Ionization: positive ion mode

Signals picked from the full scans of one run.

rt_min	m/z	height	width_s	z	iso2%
5.13	133.103	1.3e1	3	-	-
5.16	774.217	4.3e1	3	-	-
5.17	655.190	3.1e1	7	-	-
5.17	378.247	1.7e1	4	-	-
5.18	639.200	6.5e1	6	-	-
5.19	503.202	3.8e1	4	-	-
5.19	477.293	3.7e1	3	-	-
5.20	315.234	2.3e1	3	-	-
5.21	786.219	2.6e1	4	-	-
5.22	357.143	3.3e1	3	-	-
5.22	351.077	3.2e1	3	-	-
5.23	761.260	3.9e1	4	-	-
5.23	778.276	3.4e1	2	-	-
5.23	796.305	2.6e1	4	-	-
5.23	115.968	1.3e1	3	-	-
5.23	401.163	6.1e1	5	-	-
5.25	102.093	2.4e1	3	-	-
5.28	741.199	3.4e1	7	-	-
5.28	509.131	1.7e1	3	-	-
5.28	877.170	1.5e1	3	-	-
5.29	525.126	6.0e1	4	-	-
5.29	1530.311	5.4e1	3	1	-
5.29	592.058	5.2e1	5	-	-
5.29	1007.254	2.4e1	4	-	-
5.30	590.074	2.8e1	3	-	-
5.30	332.093	2.3e1	4	-	-
5.31	469.047	2.1e1	5	-	-
5.32	735.215	2.3e1	3	-	-
5.32	508.124	1.7e1	4	-	-
5.32	112.013	1.7e1	4	-	-
5.33	689.220	1.7e1	3	-	-
5.34	799.179	6.5e1	3	-	-
5.34	507.123	3.1e1	4	-	-
5.34	772.227	1.9e1	4	-	-
5.34	137.099	3.1e1	3	-	-
5.34	155.006	2.6e1	3	-	-
5.34	949.131	1.8e1	6	-	-
5.35	133.102	6.2e1	4	-	-
5.35	416.270	4.7e1	4	-	-
5.35	195.143	3.2e1	3	-	-
5.35	1044.200	1.4e1	4	-	-
5.35	994.285	1.1e1	4	-	-
5.36	128.957	3.3e1	10	-	-
5.37	223.137	5.3e1	3	-	-
5.38	110.017	1.7e1	9	-	-
5.39	835.279	6.2e1	2	-	-
5.39	838.260	1.3e1	4	-	-
5.39	867.280	1.9e1	5	-	-
5.40	449.114	2.0e1	4	-	-
5.41	158.965	6.9e1	39	-	-
5.42	111.989	1.1e1	6	-	-
5.44	185.989	1.8e1	10	-	-
5.44	259.114	1.1e1	8	-	-
5.45	130.967	3.0e1	7	-	-
5.48	102.094	2.4e1	19	-	-
5.49	509.143	3.2e1	5	-	-
5.49	201.010	1.8e1	3	-	-
5.49	740.253	1.7e1	3	-	-
5.50	829.202	1.8e1	4	-	-
5.50	115.966	1.3e1	5	-	-
5.51	771.226	5.5e1	5	-	-
5.53	671.206	5.6e1	4	-	-
5.53	771.215	4.6e1	8	-	-
5.53	447.229	3.2e1	4	-	-
5.53	145.938	1.2e1	5	-	-
5.54	285.173	3.9e1	4	-	-
5.54	491.121	3.5e1	5	-	-
5.54	644.330	1.1e1	5	-	-
5.55	715.187	4.2e1	4	-	-
5.56	186.961	3.0e1	8	-	-
5.56	835.272	6.7e1	3	-	-
5.57	595.298	6.8e1	3	-	-
5.57	793.189	2.2e1	4	-	-
5.57	172.000	1.4e1	6	-	-
5.59	100.507	1.3e1	7	-	-
5.61	111.984	1.4e1	7	-	-
5.61	158.961	6.9e1	6	-	-
5.61	201.007	2.2e1	6	-	-
5.61	158.007	1.6e1	10	-	-
5.63	468.242	3.4e1	2	-	-
5.63	155.004	3.1e1	12	-	-
5.63	110.021	1.9e1	24	-	-
5.63	401.159	1.9e1	5	-	-
5.64	829.168	2.7e1	4	-	-
5.65	563.291	5.5e1	3	-	-
5.65	519.261	3.5e1	2	-	-
5.65	297.221	2.4e1	4	-	-
5.65	520.254	1.5e1	3	-	-
5.66	209.088	1.3e1	4	-	-
5.67	186.958	2.8e1	6	-	-
5.67	772.244	2.3e1	3	-	-
5.67	551.143	1.5e1	3	-	-
5.68	859.185	2.2e1	4	-	-
5.68	177.058	1.7e1	7	-	-
5.71	741.206	4.7e1	5	-	-
5.71	111.980	1.6e1	8	-	-
5.71	890.574	1.2e1	5	-	-
5.71	672.189	1.2e1	5	-	-
5.72	390.198	2.8e1	2	-	-
5.72	482.719	1.4e1	4	-	-
5.73	158.009	2.0e1	14	-	-
5.74	458.733	1.7e1	5	-	-
5.75	285.171	1.9e1	5	-	-
5.76	213.148	4.1e1	4	-	-
5.77	154.999	3.3e1	7	-	-
5.77	111.986	1.4e1	3	-	-
5.78	158.003	1.5e1	9	-	-
5.78	330.082	3.3e1	3	-	-
5.79	139.988	1.6e1	2	-	-
5.79	201.013	1.5e1	7	-	-
5.80	580.137	5.8e1	4	-	-
5.81	102.091	2.7e1	10	-	-
5.83	1125.863	1.1e1	2	-	-
5.84	210.025	3.2e1	3	-	-
5.86	110.017	1.5e1	5	-	-
5.87	112.017	2.1e1	29	-	-
5.88	237.957	5.5e1	2	-	-
5.89	139.043	6.4e1	5	-	-
5.89	121.028	3.4e1	3	-	-
5.89	831.245	1.7e1	5	-	-
5.89	171.156	1.4e1	6	-	-
5.90	515.260	3.6e1	4	-	-
5.91	1024.920	2.4e1	5	-	-
5.91	110.023	1.5e1	4	-	-
5.92	155.005	2.4e1	3	-	-
5.92	1025.404	2.2e1	5	-	-
5.93	689.212	4.7e1	4	-	-
5.94	527.160	2.2e1	4	-	-
5.94	690.196	1.1e1	4	-	-
5.97	687.192	4.6e1	3	-	-
5.98	186.956	2.6e1	6	-	-
5.98	112.964	1.1e1	4	-	-
6.03	112.019	2.5e1	9	-	-
6.04	631.173	4.1e1	3	-	-
6.04	469.116	3.7e1	3	-	-
6.05	158.006	1.6e1	6	-	-
6.05	201.012	2.2e1	8	-	-
6.05	983.007	1.4e1	8	-	-
6.06	1048.387	2.7e1	4	-	-
6.08	659.200	5.4e1	3	-	-
6.08	182.985	1.9e1	3	-	-
6.10	155.003	3.5e1	4	-	-
6.10	331.080	2.3e1	6	-	-
6.11	672.199	1.6e1	4	-	-
6.11	110.022	1.3e1	3	-	-
6.11	629.133	4.5e1	3	-	-
6.11	331.089	1.6e1	5	-	-
6.12	186.956	3.3e1	4	-	-
6.13	102.094	2.5e1	11	-	-
6.13	405.035	1.1e1	2	-	-
6.14	158.007	1.8e1	3	-	-
6.15	797.276	1.1e1	3	-	-
6.16	115.967	1.7e1	11	-	-
6.16	130.969	4.8e1	36	-	-
6.20	100.508	1.6e1	8	-	-
6.21	201.016	1.7e1	6	-	-
6.22	342.315	3.7e1	4	-	-
6.22	659.201	1.9e1	4	-	-
6.23	115.077	2.0e1	4	-	-
6.23	227.032	1.7e1	4	-	-
6.24	130.970	5.0e1	7	-	-
6.24	110.020	2.0e1	20	-	-
6.29	158.000	2.0e1	5	-	-
6.30	394.251	1.6e1	2	-	-
6.32	430.139	5.9e1	4	-	-
6.32	257.227	3.1e1	4	-	-
6.32	683.360	1.7e1	3	-	-
6.32	433.141	1.1e1	4	-	-
6.33	102.096	2.0e1	5	-	-
6.34	100.509	1.5e1	5	-	-
6.34	169.985	1.4e1	5	-	-
6.34	143.967	1.3e1	8	-	-
6.36	102.091	2.0e1	4	-	-
6.38	182.980	1.7e1	5	-	-
6.39	600.343	4.0e1	5	1	-
6.39	575.194	2.2e1	3	-	-
6.40	548.307	5.3e1	5	-	-
6.40	521.284	2.9e1	4	-	-
6.41	281.235	4.9e1	3	1	-
6.43	158.009	1.7e1	4	-	-
6.43	114.974	1.3e1	8	-	-
6.43	145.931	1.2e1	7	-	-
6.46	166.088	7.0e1	4	-	-
6.46	330.105	1.5e1	4	-	-
6.48	405.128	2.6e1	3	-	-
6.49	895.276	1.8e1	6	-	-
6.49	112.020	2.8e1	4	-	-
6.49	185.989	1.5e1	4	-	-
6.50	159.970	1.2e1	7	-	-
6.52	102.091	2.1e1	8	-	-
6.54	699.183	2.2e1	4	-	-
6.55	155.001	3.5e1	11	-	-
6.57	110.021	2.1e1	5	-	-
6.58	114.973	1.1e1	6	-	-
6.59	186.958	3.5e1	17	-	-
6.60	112.016	3.6e1	4	-	-
6.61	567.320	6.2e1	3	-	-
6.61	764.408	3.4e1	5	1	-
6.61	550.316	3.3e1	5	-	-
6.61	102.095	2.5e1	9	-	-
